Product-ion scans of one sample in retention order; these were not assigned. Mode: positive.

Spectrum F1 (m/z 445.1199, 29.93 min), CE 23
| m/z | rel. int. |
|---|---|
| 53.1585 | 58 |
| 57.6284 | 48 |
| 67.1715 | 44 |
| 71.1163 | 48 |
| 85.1411 | 53 |
| 155.3486 | 47 |
| 163.1546 | 50 |
| 215.5594 | 48 |
| 253.6343 | 50 |
| 285.3899 | 45 |
| 359.0288 | 100 |

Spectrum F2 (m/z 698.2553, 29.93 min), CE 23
| m/z | rel. int. |
|---|---|
| 198.8721 | 54 |
| 211.1936 | 57 |
| 253.2711 | 54 |
| 295.1035 | 100 |
| 299.0630 | 89 |
| 411.3351 | 54 |

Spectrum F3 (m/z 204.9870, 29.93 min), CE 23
| m/z | rel. int. |
|---|---|
| 72.0379 | 12 |
| 74.0785 | 11 |
| 79.9998 | 13 |
| 88.9781 | 18 |
| 181.1699 | 10 |
| 203.0852 | 56 |
| 204.9871 | 100 |

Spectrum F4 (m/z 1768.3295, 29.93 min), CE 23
| m/z | rel. int. |
|---|---|
| 304.6963 | 100 |
| 315.7393 | 87 |

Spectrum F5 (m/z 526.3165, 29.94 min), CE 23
| m/z | rel. int. |
|---|---|
| 59.1561 | 80 |
| 72.5693 | 100 |
| 98.1799 | 92 |
| 100.7002 | 76 |
| 133.2856 | 89 |
| 144.1214 | 75 |
| 203.5690 | 83 |
| 511.0177 | 94 |

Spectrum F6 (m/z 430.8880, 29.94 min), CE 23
| m/z | rel. int. |
|---|---|
| 60.8904 | 39 |
| 200.2141 | 29 |
| 234.2595 | 33 |
| 238.7405 | 30 |
| 361.0261 | 100 |

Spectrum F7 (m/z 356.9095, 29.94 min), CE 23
| m/z | rel. int. |
|---|---|
| 148.1487 | 100 |
| 223.7869 | 98 |
| 286.0974 | 93 |

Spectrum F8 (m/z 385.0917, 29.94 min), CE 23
| m/z | rel. int. |
|---|---|
| 107.9358 | 17 |
| 257.7376 | 18 |
| 311.2243 | 19 |
| 385.0932 | 100 |

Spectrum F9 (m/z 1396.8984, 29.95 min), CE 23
| m/z | rel. int. |
|---|---|
| 147.1584 | 79 |
| 201.9685 | 67 |
| 202.0889 | 100 |
| 258.2566 | 77 |
| 292.3633 | 67 |
| 554.9921 | 75 |

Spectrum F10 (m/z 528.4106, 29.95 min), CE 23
| m/z | rel. int. |
|---|---|
| 57.7944 | 85 |
| 59.6454 | 87 |
| 69.3910 | 100 |
| 77.9400 | 86 |
| 80.5626 | 92 |
| 85.0856 | 99 |
| 88.6162 | 79 |
| 138.5166 | 94 |
| 217.0873 | 90 |

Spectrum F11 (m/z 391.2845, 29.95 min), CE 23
| m/z | rel. int. |
|---|---|
| 52.7032 | 76 |
| 61.2443 | 78 |
| 80.2440 | 73 |
| 85.4768 | 96 |
| 101.9191 | 86 |
| 204.4834 | 86 |
| 205.6597 | 81 |
| 256.4391 | 83 |
| 309.3630 | 100 |

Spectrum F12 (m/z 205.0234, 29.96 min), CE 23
| m/z | rel. int. |
|---|---|
| 57.9950 | 10 |
| 88.9782 | 26 |
| 126.0406 | 10 |
| 138.1652 | 9 |
| 202.0658 | 16 |
| 205.0232 | 100 |

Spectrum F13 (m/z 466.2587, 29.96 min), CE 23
| m/z | rel. int. |
|---|---|
| 114.8469 | 93 |
| 249.0982 | 98 |
| 312.9508 | 100 |
| 329.8890 | 94 |

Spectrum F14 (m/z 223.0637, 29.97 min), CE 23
| m/z | rel. int. |
|---|---|
| 73.9725 | 13 |
| 104.9431 | 12 |
| 223.0635 | 100 |

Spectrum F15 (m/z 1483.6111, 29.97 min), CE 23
| m/z | rel. int. |
|---|---|
| 202.0892 | 100 |
| 208.0540 | 61 |
| 291.0041 | 61 |
| 1144.9337 | 65 |

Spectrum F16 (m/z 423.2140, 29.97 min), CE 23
| m/z | rel. int. |
|---|---|
| 63.0086 | 8 |
| 124.8626 | 7 |
| 180.9493 | 7 |
| 189.9075 | 8 |
| 202.0660 | 11 |
| 279.8728 | 8 |
| 423.2136 | 100 |

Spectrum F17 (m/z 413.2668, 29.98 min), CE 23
| m/z | rel. int. |
|---|---|
| 75.9815 | 18 |
| 107.0816 | 27 |
| 119.9272 | 19 |
| 122.9988 | 19 |
| 169.7994 | 17 |
| 178.1544 | 19 |
| 346.3248 | 17 |
| 385.0014 | 24 |
| 387.3121 | 18 |
| 413.2658 | 100 |

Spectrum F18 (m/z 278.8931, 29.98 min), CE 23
| m/z | rel. int. |
|---|---|
| 52.9378 | 88 |
| 62.9288 | 91 |
| 92.0423 | 86 |
| 115.1398 | 100 |
| 246.8941 | 82 |

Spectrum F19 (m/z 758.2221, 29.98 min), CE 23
| m/z | rel. int. |
|---|---|
| 88.9783 | 4 |
| 149.0452 | 10 |
| 167.0555 | 8 |
| 202.0890 | 8 |
| 221.0843 | 13 |
| 225.0437 | 9 |
| 239.0951 | 17 |
| 281.0507 | 28 |
| 295.1033 | 9 |
| 299.0615 | 100 |
| 341.0180 | 14 |
| 355.0704 | 36 |
| 359.0295 | 31 |
| 415.0368 | 44 |
| 420.4474 | 4 |
| 429.0885 | 55 |
| 503.1068 | 50 |
| 551.9824 | 4 |
| 758.2229 | 9 |

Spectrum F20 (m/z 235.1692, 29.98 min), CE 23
| m/z | rel. int. |
|---|---|
| 130.6099 | 1 |
| 235.1691 | 100 |

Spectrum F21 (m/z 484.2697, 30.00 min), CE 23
| m/z | rel. int. |
|---|---|
| 51.9078 | 44 |
| 68.0388 | 50 |
| 198.1834 | 54 |
| 363.3004 | 50 |
| 484.2749 | 100 |

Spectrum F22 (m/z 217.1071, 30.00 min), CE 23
| m/z | rel. int. |
|---|---|
| 48.9657 | 24 |
| 78.8989 | 26 |
| 217.1067 | 100 |

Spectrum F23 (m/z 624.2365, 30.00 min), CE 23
| m/z | rel. int. |
|---|---|
| 93.0631 | 89 |
| 124.9322 | 100 |
| 131.8345 | 76 |
| 150.0242 | 93 |
| 168.1169 | 79 |
| 285.1178 | 99 |
| 298.8820 | 91 |
| 309.9710 | 86 |

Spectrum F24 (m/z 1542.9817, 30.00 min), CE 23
| m/z | rel. int. |
|---|---|
| 153.2034 | 56 |
| 156.7105 | 55 |
| 202.0889 | 100 |
| 275.1476 | 68 |
| 393.8837 | 58 |
| 465.5742 | 67 |
| 481.8371 | 57 |
| 560.6743 | 64 |
| 727.3213 | 56 |
| 832.6619 | 70 |
| 1032.3895 | 67 |

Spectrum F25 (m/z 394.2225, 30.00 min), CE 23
| m/z | rel. int. |
|---|---|
| 61.6885 | 98 |
| 62.4890 | 97 |
| 75.1627 | 89 |
| 75.6195 | 100 |
| 82.6914 | 97 |
| 104.3364 | 85 |
| 118.7468 | 81 |
| 178.8199 | 95 |
| 196.4484 | 91 |
| 271.5763 | 81 |
| 273.7980 | 86 |

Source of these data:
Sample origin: Homo sapiens
Mass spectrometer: Thermo Orbitrap Exploris 240
Sample: time: 48 hours post infection; treatment: mock infection; strain: HFF-hTERT fibroblasts; material: cultured fibroblast cells; chromatography: Reversed phase; Phenomenex Kinetex C18 (100 x 2.1mm,2.6um)
Study: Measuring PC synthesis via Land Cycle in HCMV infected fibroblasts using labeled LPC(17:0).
